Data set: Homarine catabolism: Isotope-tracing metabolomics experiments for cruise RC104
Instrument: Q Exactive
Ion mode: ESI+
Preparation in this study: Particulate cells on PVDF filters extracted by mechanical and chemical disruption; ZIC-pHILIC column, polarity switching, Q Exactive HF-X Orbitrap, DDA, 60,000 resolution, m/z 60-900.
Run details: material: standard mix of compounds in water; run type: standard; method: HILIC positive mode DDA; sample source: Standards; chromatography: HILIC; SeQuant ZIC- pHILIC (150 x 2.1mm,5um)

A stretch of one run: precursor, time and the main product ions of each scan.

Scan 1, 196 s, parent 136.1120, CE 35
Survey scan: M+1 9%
{"msms": [[121.089, 2], [136.112, 100]]}

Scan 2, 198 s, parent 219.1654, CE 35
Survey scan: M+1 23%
{"msms": [[59.076, 49], [95.050, 93], [105.045, 72], [141.001, 100], [161.096, 61], [204.045, 61]]}

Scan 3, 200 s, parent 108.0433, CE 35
{"msms": [[59.074, 6], [80.114, 6], [81.033, 13], [108.043, 100]]}

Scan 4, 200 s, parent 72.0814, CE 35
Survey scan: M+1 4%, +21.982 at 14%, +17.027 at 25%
{"msms": [[53.039, 1], [55.055, 18], [57.058, 7], [72.081, 100]]}

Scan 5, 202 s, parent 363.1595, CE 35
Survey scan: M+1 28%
{"msms": [[50.911, 19], [55.979, 17], [57.071, 44], [65.971, 15], [73.091, 17], [73.106, 15], [104.966, 19], [186.106, 17], [222.023, 48], [251.046, 100], [259.736, 18], [307.109, 50]]}

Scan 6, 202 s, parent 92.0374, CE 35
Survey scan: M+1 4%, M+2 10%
{"msms": [[52.019, 100], [60.045, 7], [65.027, 16], [85.044, 6], [86.964, 7], [92.037, 10]]}

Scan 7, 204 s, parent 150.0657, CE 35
{"msms": [[94.041, 100], [123.067, 75]]}

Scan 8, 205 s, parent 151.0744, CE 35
{"msms": [[94.041, 3], [95.044, 4], [124.070, 3], [151.075, 100]]}

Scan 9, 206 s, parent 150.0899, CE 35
{"msms": [[94.041, 100], [123.067, 59]]}

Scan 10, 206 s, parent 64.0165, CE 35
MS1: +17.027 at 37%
{"msms": [[51.575, 65], [51.914, 80], [53.514, 84], [60.000, 78], [60.131, 81], [61.002, 82], [64.019, 100]]}

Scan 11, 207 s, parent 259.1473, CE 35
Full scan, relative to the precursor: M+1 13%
{"msms": [[51.031, 34], [73.016, 34], [73.085, 32], [83.086, 35], [97.077, 38], [145.163, 36], [161.096, 42], [175.112, 51], [203.107, 53], [213.163, 37], [217.159, 100], [221.941, 36], [231.175, 50]]}

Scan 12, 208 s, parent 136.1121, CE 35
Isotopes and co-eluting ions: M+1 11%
{"msms": [[121.089, 2], [136.112, 100]]}

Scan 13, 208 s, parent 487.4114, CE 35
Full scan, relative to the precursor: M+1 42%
{"msms": [[55.005, 43], [61.969, 47], [150.078, 100], [259.850, 61], [381.184, 69]]}

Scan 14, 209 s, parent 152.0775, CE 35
{"msms": [[58.066, 10], [59.074, 15], [95.044, 2], [152.078, 100]]}

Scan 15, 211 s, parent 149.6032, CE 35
{"msms": [[94.040, 100], [123.067, 66]]}

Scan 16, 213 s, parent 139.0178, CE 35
{"msms": [[56.966, 100], [58.054, 19], [70.103, 19], [111.056, 35], [121.040, 62], [136.840, 21]]}

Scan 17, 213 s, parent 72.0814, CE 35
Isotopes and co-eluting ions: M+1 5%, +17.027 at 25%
{"msms": [[53.039, 1], [55.055, 19], [56.050, 1], [57.058, 7], [72.081, 100]]}

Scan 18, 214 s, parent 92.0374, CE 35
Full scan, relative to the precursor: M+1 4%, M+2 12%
{"msms": [[52.019, 100], [60.052, 9], [65.027, 20], [92.037, 8]]}

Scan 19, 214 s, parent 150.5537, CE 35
{"msms": [[57.045, 28], [94.041, 100], [123.067, 76]]}

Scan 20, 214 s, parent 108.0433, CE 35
{"msms": [[53.924, 4], [61.889, 3], [67.055, 7], [67.997, 4], [68.002, 4], [73.946, 4], [81.033, 19], [108.043, 100]]}

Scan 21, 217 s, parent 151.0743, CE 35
{"msms": [[94.040, 2], [95.044, 4], [124.070, 3], [151.075, 100]]}

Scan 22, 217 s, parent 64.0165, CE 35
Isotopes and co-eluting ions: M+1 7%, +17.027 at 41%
{"msms": [[54.606, 46], [59.353, 58], [64.019, 100]]}

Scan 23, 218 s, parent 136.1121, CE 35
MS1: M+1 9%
{"msms": [[121.089, 2], [136.112, 100]]}

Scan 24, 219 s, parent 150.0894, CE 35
{"msms": [[94.040, 100], [123.067, 55]]}

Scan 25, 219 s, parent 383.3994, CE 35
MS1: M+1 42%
{"msms": [[64.988, 32], [128.143, 19], [193.134, 100], [226.887, 23], [280.691, 22], [284.826, 22], [313.176, 28]]}

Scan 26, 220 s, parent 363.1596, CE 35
{"msms": [[57.071, 32], [106.985, 16], [129.979, 16], [219.007, 91], [237.127, 19], [244.986, 17], [251.047, 100], [266.864, 16], [307.109, 69]]}

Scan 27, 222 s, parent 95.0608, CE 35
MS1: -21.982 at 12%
{"msms": [[53.998, 15], [54.035, 31], [62.041, 5], [67.055, 9], [68.050, 17], [72.029, 36], [76.952, 6], [80.890, 5], [95.061, 100]]}

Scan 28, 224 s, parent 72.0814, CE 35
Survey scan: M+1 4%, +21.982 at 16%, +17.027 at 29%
{"msms": [[55.055, 21], [56.050, 1], [57.058, 8], [72.081, 100]]}

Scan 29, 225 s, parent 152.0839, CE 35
{"msms": [[57.943, 1], [58.066, 13], [59.074, 16], [95.044, 1], [96.041, 1], [124.071, 1], [124.975, 1], [135.080, 1], [138.998, 1], [152.084, 100]]}

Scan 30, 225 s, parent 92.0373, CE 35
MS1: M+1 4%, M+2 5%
{"msms": [[51.646, 5], [52.019, 100], [54.147, 5], [58.412, 6], [65.027, 23], [67.482, 5], [73.317, 7], [73.380, 6], [73.390, 6], [92.037, 9]]}

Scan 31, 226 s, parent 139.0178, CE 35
{"msms": [[56.966, 100], [58.053, 36], [68.028, 28], [103.014, 32], [111.056, 49], [121.040, 80]]}

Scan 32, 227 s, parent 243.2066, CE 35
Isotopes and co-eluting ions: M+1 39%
{"msms": [[83.086, 13], [93.070, 10], [95.086, 12], [120.906, 9], [130.835, 9], [148.030, 9], [163.148, 11], [169.025, 9], [180.175, 17], [181.158, 9], [226.180, 100], [243.207, 22]]}

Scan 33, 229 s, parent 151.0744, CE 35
{"msms": [[94.040, 3], [95.044, 4], [124.070, 3], [151.075, 100]]}

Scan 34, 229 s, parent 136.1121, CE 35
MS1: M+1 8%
{"msms": [[121.089, 2], [136.112, 100]]}

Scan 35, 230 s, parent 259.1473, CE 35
{"msms": [[62.094, 33], [130.086, 36], [133.101, 39], [161.096, 39], [173.132, 40], [189.163, 56], [199.148, 38], [216.891, 32], [217.159, 100], [231.175, 83], [236.040, 39]]}

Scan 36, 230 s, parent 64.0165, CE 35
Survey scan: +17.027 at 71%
{"msms": [[51.681, 49], [64.019, 100]]}

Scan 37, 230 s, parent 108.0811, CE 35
{"msms": [[55.913, 1], [81.033, 1], [105.136, 1], [108.081, 100]]}

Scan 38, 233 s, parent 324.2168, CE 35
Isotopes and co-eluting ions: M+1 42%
{"msms": [[57.928, 42], [74.971, 37], [79.934, 45], [89.871, 43], [120.888, 40], [125.918, 44], [149.023, 50], [154.975, 65], [170.866, 54], [192.003, 100], [243.836, 48]]}

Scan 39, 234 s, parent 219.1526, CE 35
{"msms": [[55.967, 29], [57.071, 33], [95.050, 100], [105.045, 53], [112.116, 38], [123.093, 38], [141.000, 93], [200.926, 47]]}

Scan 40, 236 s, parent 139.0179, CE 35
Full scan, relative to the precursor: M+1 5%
{"msms": [[54.056, 31], [56.966, 100], [111.056, 38], [111.092, 30], [115.095, 27], [121.040, 72], [121.942, 31]]}

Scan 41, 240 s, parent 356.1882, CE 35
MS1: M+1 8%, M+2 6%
{"msms": [[91.123, 41], [113.075, 27], [156.069, 86], [201.127, 100], [228.134, 25], [238.071, 28], [243.940, 24], [245.267, 25], [267.164, 26], [298.741, 25], [301.977, 31], [353.224, 24]]}

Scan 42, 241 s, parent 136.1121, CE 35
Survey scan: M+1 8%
{"msms": [[121.089, 2], [136.112, 100]]}

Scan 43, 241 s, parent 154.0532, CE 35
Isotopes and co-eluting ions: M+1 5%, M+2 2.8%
{"msms": [[58.066, 30], [59.074, 4], [72.082, 12], [109.065, 1], [112.051, 1], [126.091, 1], [154.053, 100]]}

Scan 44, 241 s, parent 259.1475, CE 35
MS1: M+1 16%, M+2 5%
{"msms": [[133.101, 34], [133.981, 30], [189.127, 30], [203.107, 33], [217.159, 100], [231.174, 56]]}

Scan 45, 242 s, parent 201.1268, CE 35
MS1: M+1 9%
{"msms": [[90.042, 43], [102.074, 35], [126.832, 33], [141.091, 45], [177.826, 36], [201.128, 100]]}

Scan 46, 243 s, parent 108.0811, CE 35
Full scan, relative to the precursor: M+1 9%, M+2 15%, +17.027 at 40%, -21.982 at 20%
{"msms": [[104.976, 1], [108.081, 100]]}

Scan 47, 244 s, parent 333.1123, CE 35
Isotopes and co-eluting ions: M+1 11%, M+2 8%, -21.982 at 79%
{"msms": [[65.094, 11], [69.894, 10], [85.101, 11], [132.993, 100], [178.051, 91], [207.873, 10], [217.141, 12], [218.839, 19], [218.852, 37], [245.137, 40], [247.861, 10], [254.818, 10]]}

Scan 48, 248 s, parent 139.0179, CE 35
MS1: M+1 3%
{"msms": [[56.966, 100], [56.971, 29], [111.092, 34], [121.040, 76]]}

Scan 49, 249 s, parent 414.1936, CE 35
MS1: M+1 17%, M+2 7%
{"msms": [[64.976, 31], [81.030, 35], [104.071, 100], [138.021, 38], [183.067, 38], [390.851, 38], [398.444, 46]]}

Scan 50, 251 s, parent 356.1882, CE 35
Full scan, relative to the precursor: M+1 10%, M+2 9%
{"msms": [[91.123, 31], [133.967, 13], [135.100, 11], [148.990, 10], [156.069, 66], [201.127, 100], [215.746, 74], [215.759, 30], [231.019, 10]]}

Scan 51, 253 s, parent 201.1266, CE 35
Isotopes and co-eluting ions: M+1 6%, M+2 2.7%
{"msms": [[76.028, 54], [87.101, 55], [88.010, 54], [135.999, 53], [141.091, 75], [168.073, 52], [201.128, 100]]}
